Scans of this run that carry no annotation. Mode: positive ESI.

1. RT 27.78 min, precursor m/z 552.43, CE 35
394.50 891
511.64 999
535.61 825

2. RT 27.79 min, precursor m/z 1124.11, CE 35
393.54 664
423.78 999
879.99 838
881.16 806

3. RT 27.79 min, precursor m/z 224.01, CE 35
181.92 194
182.93 614
192.74 57
201.00 95
203.14 102
204.21 105
207.06 999

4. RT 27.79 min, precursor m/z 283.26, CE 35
109.29 152
133.20 539
149.22 319
169.33 132
199.44 332
212.12 91
213.08 412
236.87 235
239.02 61
247.19 821
265.32 999
266.21 403

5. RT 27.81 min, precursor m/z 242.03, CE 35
162.95 51
171.25 70
200.88 999
209.23 65
221.87 44

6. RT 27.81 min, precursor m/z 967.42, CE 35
621.18 999
625.53 254

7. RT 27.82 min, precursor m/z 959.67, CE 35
311.90 888
924.88 999

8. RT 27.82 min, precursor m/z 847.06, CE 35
674.91 512
846.67 999

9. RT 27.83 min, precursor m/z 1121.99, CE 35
678.40 103
778.14 258
803.81 116
855.22 102
858.99 60
878.61 180
890.30 554
891.32 118
990.17 999
991.13 195
1122.13 979

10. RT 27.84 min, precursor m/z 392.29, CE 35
148.97 999
149.88 113
260.68 143
261.73 360
279.28 483
280.25 386
322.86 211
351.13 68
374.17 62
375.14 66

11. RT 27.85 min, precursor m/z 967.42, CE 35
324.77 999
924.45 794

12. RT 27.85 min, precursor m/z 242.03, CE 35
197.16 223
200.93 999
205.63 205

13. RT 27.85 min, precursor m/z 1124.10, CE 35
363.35 596
692.95 463
824.35 999
836.89 797

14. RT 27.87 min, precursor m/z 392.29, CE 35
112.93 48
148.97 999
149.98 414
167.08 229
167.97 145
177.10 64
252.33 178
260.58 361
262.12 145
278.97 821
279.99 172
336.20 141
350.64 99
374.28 72
382.92 96

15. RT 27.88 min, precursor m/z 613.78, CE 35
181.20 501
368.77 677
508.84 999
551.58 726
566.79 984
595.10 656
611.01 275

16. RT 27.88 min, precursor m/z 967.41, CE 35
339.11 315
427.21 999

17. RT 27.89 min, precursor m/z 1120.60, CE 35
534.27 999
778.22 223
1056.58 787

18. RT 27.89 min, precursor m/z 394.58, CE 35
149.23 138
314.08 383
333.36 173
346.06 131
349.21 148
376.11 223
376.82 999

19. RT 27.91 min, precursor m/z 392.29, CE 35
120.96 409
149.00 532
150.08 357
166.72 636
258.80 589
260.42 486
279.06 224
279.68 999
280.33 493
329.13 454
374.64 180
375.57 489

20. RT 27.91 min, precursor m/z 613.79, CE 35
323.20 999
613.82 124

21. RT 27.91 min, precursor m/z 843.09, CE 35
824.94 999

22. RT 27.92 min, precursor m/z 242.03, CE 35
120.07 108
151.89 48
198.19 674
200.84 999
224.17 220

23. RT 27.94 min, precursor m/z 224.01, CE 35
111.01 55
139.19 46
140.03 56
176.56 50
183.02 999
196.18 125
206.99 531
221.79 50

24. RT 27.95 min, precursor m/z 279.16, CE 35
148.97 181
167.00 115
204.79 999
237.91 129
263.33 66

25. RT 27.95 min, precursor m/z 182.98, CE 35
141.79 999

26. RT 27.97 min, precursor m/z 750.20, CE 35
375.77 999

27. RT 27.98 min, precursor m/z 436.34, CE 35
225.15 300
390.73 406
392.23 999
419.12 322

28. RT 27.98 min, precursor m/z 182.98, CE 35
141.91 999

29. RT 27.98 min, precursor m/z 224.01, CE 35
168.21 51
178.14 58
182.95 999
187.90 65
195.78 71
206.15 55
207.04 368

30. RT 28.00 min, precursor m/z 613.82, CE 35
357.18 994
357.90 474
578.96 449
595.46 623
596.34 999

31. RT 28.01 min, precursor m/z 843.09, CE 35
697.64 999

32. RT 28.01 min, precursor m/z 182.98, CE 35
141.85 999

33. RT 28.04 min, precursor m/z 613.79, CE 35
556.92 999

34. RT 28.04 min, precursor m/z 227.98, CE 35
154.15 136
167.16 42
186.78 999
193.15 122
209.28 47
210.11 72

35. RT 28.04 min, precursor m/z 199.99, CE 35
129.04 48
158.90 999

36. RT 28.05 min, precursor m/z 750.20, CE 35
462.42 999
713.65 835
724.93 718
735.92 680

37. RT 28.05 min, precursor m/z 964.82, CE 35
569.44 230
895.18 999
946.16 701
958.62 212

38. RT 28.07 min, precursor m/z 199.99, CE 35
108.09 70
139.89 45
157.18 40
158.93 999

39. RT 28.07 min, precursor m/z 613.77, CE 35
363.07 999
396.73 695

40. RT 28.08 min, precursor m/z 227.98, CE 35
186.94 999
191.55 49
209.54 40
216.96 65

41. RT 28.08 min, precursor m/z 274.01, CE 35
206.07 530
218.12 824
227.83 569
229.03 666
232.91 999
250.92 621
255.89 468
257.15 584

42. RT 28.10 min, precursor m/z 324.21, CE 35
268.23 999

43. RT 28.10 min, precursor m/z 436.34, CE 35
390.11 86
391.04 999
393.59 76

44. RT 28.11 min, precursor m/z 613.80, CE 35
508.92 416
591.19 999

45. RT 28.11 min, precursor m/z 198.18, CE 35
68.93 183
81.06 532
82.94 311
86.01 85
95.17 106
96.97 484
107.10 316
111.13 278
114.08 457
121.11 271
123.95 118
128.05 291
134.79 128
156.84 999
163.05 103
179.91 233
181.42 136
183.00 110

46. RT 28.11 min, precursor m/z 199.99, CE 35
158.85 999

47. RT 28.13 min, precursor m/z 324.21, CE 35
268.25 999

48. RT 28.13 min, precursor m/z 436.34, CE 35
166.97 42
260.51 56
390.95 999
395.72 79

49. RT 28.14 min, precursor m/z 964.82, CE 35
665.82 581
773.30 197
933.26 999

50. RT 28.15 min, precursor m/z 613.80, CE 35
559.76 206
595.41 152
596.02 622
604.03 999

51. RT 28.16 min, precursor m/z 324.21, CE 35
268.24 999

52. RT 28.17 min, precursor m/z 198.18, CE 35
71.98 244
81.00 988
83.00 952
93.05 174
94.98 253
96.85 819
100.06 222
106.05 318
106.96 203
110.98 231
116.10 344
120.99 999
121.88 131
125.05 250
137.20 243
139.01 98
156.90 713
180.19 772

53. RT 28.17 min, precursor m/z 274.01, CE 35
171.95 221
252.88 275
254.97 664
256.25 999

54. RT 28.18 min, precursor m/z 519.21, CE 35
258.86 193
452.08 999

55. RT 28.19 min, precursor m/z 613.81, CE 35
281.04 999
305.15 689
375.46 638
510.04 198
538.19 603
582.74 710

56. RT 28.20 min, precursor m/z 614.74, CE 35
315.02 999
555.98 821
568.74 233
579.11 793
597.34 330

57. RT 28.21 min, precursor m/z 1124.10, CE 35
605.52 999
880.45 773
1005.64 642
1124.14 468

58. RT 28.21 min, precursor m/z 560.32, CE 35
199.59 334
419.32 290
453.48 652
503.80 527
514.12 848
517.38 145
520.14 614
542.11 233
551.66 999

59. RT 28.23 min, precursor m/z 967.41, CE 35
316.54 999
697.40 830

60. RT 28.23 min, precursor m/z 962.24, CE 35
911.26 999

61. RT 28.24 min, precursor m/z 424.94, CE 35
187.30 364
241.20 364
243.10 207
274.87 191
321.06 325
339.98 311
362.85 124
389.38 957
406.48 686
407.19 999
409.25 270

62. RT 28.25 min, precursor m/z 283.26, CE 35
111.06 44
125.22 43
132.85 67
149.27 67
160.91 49
168.95 77
177.11 91
195.26 78
198.98 79
213.27 82
219.37 58
237.07 58
239.19 46
241.13 58
241.87 93
247.30 325
265.22 999

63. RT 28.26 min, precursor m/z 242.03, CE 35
200.91 999
210.14 48
224.12 75

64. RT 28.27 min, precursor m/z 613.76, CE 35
439.49 999

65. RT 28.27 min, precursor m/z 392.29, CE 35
148.94 679
149.99 617
239.09 145
279.04 141
279.74 536
350.98 295
378.35 999

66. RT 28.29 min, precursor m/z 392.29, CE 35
148.91 329
149.92 999
261.71 676
278.90 365
351.00 593
383.62 506

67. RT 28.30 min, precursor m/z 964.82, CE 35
751.23 285
921.83 999

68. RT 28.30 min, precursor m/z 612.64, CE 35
375.54 896
570.65 757
574.67 592
593.03 999

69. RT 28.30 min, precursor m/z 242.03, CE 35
172.07 42
200.96 999

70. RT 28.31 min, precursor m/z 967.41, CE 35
812.92 999

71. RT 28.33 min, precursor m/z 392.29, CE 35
148.96 999
246.08 138
259.79 138
261.47 581
278.97 541
303.07 65
326.22 157
374.06 149
375.42 101

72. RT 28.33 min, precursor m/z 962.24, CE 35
475.22 441
590.53 315
949.70 999

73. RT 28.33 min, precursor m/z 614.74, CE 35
243.41 167
398.02 107
415.34 170
456.26 102
469.52 481
573.09 999
577.57 174
596.94 642

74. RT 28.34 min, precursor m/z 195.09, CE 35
82.23 89
88.97 90
132.98 83
138.11 999
151.03 163
177.24 175

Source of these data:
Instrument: LTQ-FT (Thermo Fisher Scientific)
Run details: blank or medium control
Title: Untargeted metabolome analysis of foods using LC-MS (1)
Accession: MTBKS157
